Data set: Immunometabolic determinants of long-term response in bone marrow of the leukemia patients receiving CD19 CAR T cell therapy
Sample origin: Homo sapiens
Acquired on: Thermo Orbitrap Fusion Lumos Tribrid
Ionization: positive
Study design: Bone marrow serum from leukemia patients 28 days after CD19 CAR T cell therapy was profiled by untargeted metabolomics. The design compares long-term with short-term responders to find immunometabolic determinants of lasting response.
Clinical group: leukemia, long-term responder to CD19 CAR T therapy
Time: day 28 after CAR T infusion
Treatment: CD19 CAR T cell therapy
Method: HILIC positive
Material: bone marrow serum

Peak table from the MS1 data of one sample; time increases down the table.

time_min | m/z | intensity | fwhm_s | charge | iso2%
1.42 | 169.1223 | 4.4e5 | 5 | - | -
1.42 | 487.3991 | 4.4e5 | 4 | - | -
1.42 | 391.1669 | 4.2e5 | 3 | - | -
1.42 | 392.2282 | 4.2e5 | 5 | - | -
1.42 | 289.2570 | 3.5e5 | 21 | - | -
1.42 | 421.2959 | 3.4e5 | 2 | - | -
1.42 | 177.0910 | 3.2e5 | 23 | - | -
1.42 | 361.2373 | 2.5e5 | 3 | - | -
1.42 | 99.0804 | 1.9e5 | 3 | - | -
1.43 | 329.2326 | 1.4e6 | 3 | - | -
1.43 | 382.1203 | 1.4e6 | 2 | - | -
1.43 | 184.0605 | 1.4e6 | 3 | - | -
1.43 | 178.2881 | 1.3e6 | 2 | - | -
1.43 | 311.2219 | 7.1e5 | 2 | - | -
1.43 | 203.0815 | 6.9e5 | 8 | - | -
1.43 | 123.0804 | 5.0e5 | 23 | - | -
1.43 | 209.1382 | 4.9e5 | 2 | - | -
1.43 | 293.2114 | 4.7e5 | 8 | - | -
1.43 | 507.3668 | 4.6e5 | 15 | - | -
1.43 | 407.3520 | 4.4e5 | 2 | - | -
1.43 | 148.0968 | 3.7e5 | 38 | - | -
1.43 | 545.3770 | 3.6e5 | 2 | - | -
1.43 | 425.3629 | 3.5e5 | 3 | - | -
1.43 | 135.0440 | 3.1e5 | 23 | - | -
1.43 | 267.1955 | 3.1e5 | 17 | - | -
1.43 | 384.1171 | 3.1e5 | 2 | - | -
1.43 | 551.3939 | 2.8e5 | 8 | - | -
1.43 | 294.2066 | 2.6e5 | 7 | - | -
1.43 | 154.0862 | 2.6e5 | 6 | - | -
1.43 | 277.1546 | 2.6e5 | 15 | - | -
1.43 | 415.3210 | 2.4e5 | 6 | - | -
1.43 | 169.0972 | 1.8e5 | 15 | - | -
1.44 | 124.0869 | 1.8e6 | 4 | - | -
1.44 | 284.1154 | 1.3e6 | 3 | - | -
1.44 | 416.2279 | 8.9e5 | 2 | - | -
1.44 | 397.3101 | 4.7e5 | 2 | - | -
1.44 | 745.5153 | 3.6e5 | 3 | - | -
1.44 | 536.4027 | 2.5e5 | 14 | - | -
1.44 | 140.1070 | 1.8e5 | 7 | - | -
1.44 | 101.0790 | 1.7e6 | 10 | - | -
1.44 | 132.0444 | 1.7e6 | 3 | - | -
1.44 | 158.0600 | 1.3e6 | 3 | - | -
1.44 | 243.1129 | 5.3e5 | 3 | - | -
1.44 | 230.1401 | 5.3e5 | 7 | - | -
1.44 | 144.1019 | 5.1e5 | 2 | - | -
1.44 | 487.3370 | 4.1e5 | 3 | - | -
1.44 | 498.3789 | 3.9e5 | 9 | - | -
1.44 | 407.2797 | 2.2e5 | 6 | - | -
1.45 | 253.1647 | 1.4e6 | 2 | - | -
1.45 | 178.2907 | 7.7e5 | 4 | - | -
1.45 | 128.0705 | 3.8e5 | 5 | - | -
1.45 | 179.1179 | 3.3e5 | 15 | - | -
1.45 | 531.3654 | 2.3e5 | 9 | - | -
1.45 | 89.0597 | 2.2e5 | 14 | - | -
1.45 | 213.1134 | 2.2e5 | 22 | - | -
1.45 | 198.1488 | 2.2e5 | 16 | - | -
1.46 | 141.1022 | 8.9e5 | 3 | - | -
1.46 | 460.3119 | 6.6e5 | 2 | - | -
1.46 | 481.3513 | 5.3e5 | 9 | - | -
1.46 | 216.1132 | 1.7e5 | 3 | - | -
1.47 | 124.0869 | 1.8e6 | 4 | - | -
1.47 | 74.0964 | 1.8e6 | 14 | - | -
1.47 | 314.2176 | 5.4e5 | 3 | - | -
1.47 | 297.1910 | 4.3e5 | 3 | - | -
1.47 | 756.5531 | 3.3e5 | 9 | - | -
1.47 | 86.0600 | 3.0e5 | 10 | - | -
1.47 | 218.1540 | 2.7e5 | 34 | - | -
1.47 | 705.5824 | 2.2e5 | 19 | - | -
1.47 | 234.1490 | 2.1e5 | 27 | - | -
1.47 | 689.5585 | 2.1e5 | 17 | - | -
1.47 | 221.1368 | 1.9e5 | 28 | - | -
1.47 | 733.5570 | 1.9e5 | 19 | - | -
1.47 | 176.1070 | 1.9e5 | 30 | - | -
1.47 | 171.1128 | 1.8e5 | 11 | - | -
1.47 | 270.2429 | 1.7e5 | 6 | - | -
1.47 | 491.2830 | 1.7e5 | 7 | - | -
1.47 | 413.2173 | 1.7e5 | 3 | - | -
1.48 | 111.0552 | 5.0e5 | 5 | - | -
1.48 | 276.0980 | 4.7e5 | 3 | - | -
1.48 | 205.1335 | 4.5e5 | 3 | - | -
1.48 | 97.0396 | 3.6e5 | 5 | - | -
1.48 | 156.1383 | 2.6e5 | 7 | - | -
1.48 | 459.3682 | 2.4e5 | 6 | - | -
1.48 | 156.1019 | 1.9e5 | 3 | - | -
1.48 | 283.0787 | 1.8e5 | 52 | - | -
1.48 | 186.2217 | 1.7e5 | 15 | - | -
1.49 | 199.1441 | 4.9e5 | 2 | - | -
1.49 | 101.0726 | 3.6e5 | 3 | - | -
1.49 | 504.3382 | 2.6e5 | 3 | - | -
1.50 | 226.1803 | 1.9e6 | 10 | 1 | -
1.50 | 118.0862 | 6.7e5 | 13 | - | -
1.51 | 244.1908 | 1.3e6 | 7 | - | -
1.51 | 358.2435 | 3.9e5 | 3 | - | -
1.51 | 109.0760 | 2.2e5 | 6 | - | -
1.51 | 101.0597 | 2.1e5 | 6 | - | -
1.51 | 182.1176 | 1.6e5 | 7 | - | -
1.52 | 457.3462 | 2.6e5 | 4 | - | -
1.52 | 548.3682 | 2.2e5 | 13 | - | -
1.52 | 606.2865 | 2.1e5 | 7 | - | -
1.52 | 569.3430 | 1.8e5 | 5 | - | -
